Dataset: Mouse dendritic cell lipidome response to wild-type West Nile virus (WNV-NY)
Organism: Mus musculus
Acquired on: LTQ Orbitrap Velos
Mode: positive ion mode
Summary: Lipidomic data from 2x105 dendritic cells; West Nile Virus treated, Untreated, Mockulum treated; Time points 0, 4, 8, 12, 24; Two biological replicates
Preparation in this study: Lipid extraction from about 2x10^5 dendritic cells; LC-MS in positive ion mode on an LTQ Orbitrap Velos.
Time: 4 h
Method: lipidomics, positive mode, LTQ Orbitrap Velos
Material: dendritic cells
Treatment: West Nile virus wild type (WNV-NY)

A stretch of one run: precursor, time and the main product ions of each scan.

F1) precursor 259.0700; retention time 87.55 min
[133.1081 10];[147.0608 10];[157.1823 33];[175.0685 41];[187.1938 35];[202.2235 21];[203.1146 22];[205.1711 15];[215.2096 27];[217.1257 57];[223.1828 10];[227.1931 22];[240.1915 12];[241.1543 100]

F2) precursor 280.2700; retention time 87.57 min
[95.0866 6];[109.1024 7];[114.0925 4];[123.1181 5];[128.1084 4];[137.1339 4];[142.1241 4];[149.1340 4];[151.1497 4];[165.1655 6];[179.1814 5];[245.2291 33];[263.2397 57];[280.2666 100]

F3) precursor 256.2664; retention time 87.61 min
[87.9799 9];[127.0955 7];[172.1611 9];[180.1439 28];[181.1295 8];[192.1704 11];[196.2423 27];[200.1057 15];[214.1310 27];[220.1669 9];[224.1852 19];[228.2839 40];[238.1147 100];[239.1717 56]

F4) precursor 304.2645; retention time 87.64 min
[164.0302 9];[170.0956 9];[193.0363 7];[215.9859 16];[219.0139 8];[244.0605 10];[258.0168 36];[259.2496 13];[260.2702 11];[262.2080 9];[262.9659 23];[269.1731 9];[286.1328 30];[287.2141 100]

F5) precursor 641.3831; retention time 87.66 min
[195.0335 100];[267.2199 21];[283.2526 17];[368.2862 17];[419.2260 24];[440.2750 14];[467.4813 15];[553.2611 17];[585.2961 18];[586.1954 17];[595.5786 22];[622.5189 40];[623.7602 90];[624.3952 38]

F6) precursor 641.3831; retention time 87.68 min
[195.0251 58];[255.1967 13];[267.3286 18];[283.2220 18];[285.0954 15];[356.3615 12];[419.3125 11];[567.5005 19];[581.4273 11];[583.3979 18];[585.3396 14];[622.6756 19];[623.5659 100];[624.4405 39]

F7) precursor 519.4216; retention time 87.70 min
[239.2028 9];[291.1789 12];[293.2107 13];[295.0919 19];[311.2478 20];[367.3283 10];[402.8636 15];[407.3569 16];[459.3560 33];[460.4277 10];[483.3743 18];[501.4725 100];[502.3460 27];[503.2881 37]

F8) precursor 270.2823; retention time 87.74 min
[141.9893 4];[144.1373 4];[158.1174 100];[202.0347 3];[210.1483 10];[212.0595 6];[223.1809 4];[224.2385 4];[225.2491 4];[228.1588 5];[234.2435 3];[252.1727 41];[253.0984 14]

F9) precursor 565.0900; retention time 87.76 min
[271.2522 12];[279.0832 5];[281.2281 24];[299.3482 11];[309.2849 26];[310.2420 7];[327.2906 5];[335.1483 19];[371.1164 61];[453.0747 6];[509.2039 100];[546.5362 6];[547.4915 19];[548.2984 10]

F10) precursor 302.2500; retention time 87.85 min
[137.0699 9];[155.0321 12];[193.0222 9];[216.9316 9];[240.2271 23];[241.2668 100];[242.2881 54];[243.0684 8];[255.2251 8];[257.2640 17];[259.1410 15];[267.2945 35];[284.2317 24];[285.1296 65]

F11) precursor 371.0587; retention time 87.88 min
[146.9874 4];[194.9925 19];[259.1280 7];[268.8896 3];[294.9549 11];[310.9835 8];[329.0109 100];[353.0728 15];[355.0834 21]

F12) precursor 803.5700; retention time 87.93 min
[219.1978 100];[220.1828 95];[221.2588 20];[523.6627 11];[549.3512 11];[674.4526 13];[709.4285 12];[730.3058 18];[744.4973 26];[747.6703 13];[760.9745 12];[767.6298 11];[785.6448 54];[786.4680 52]
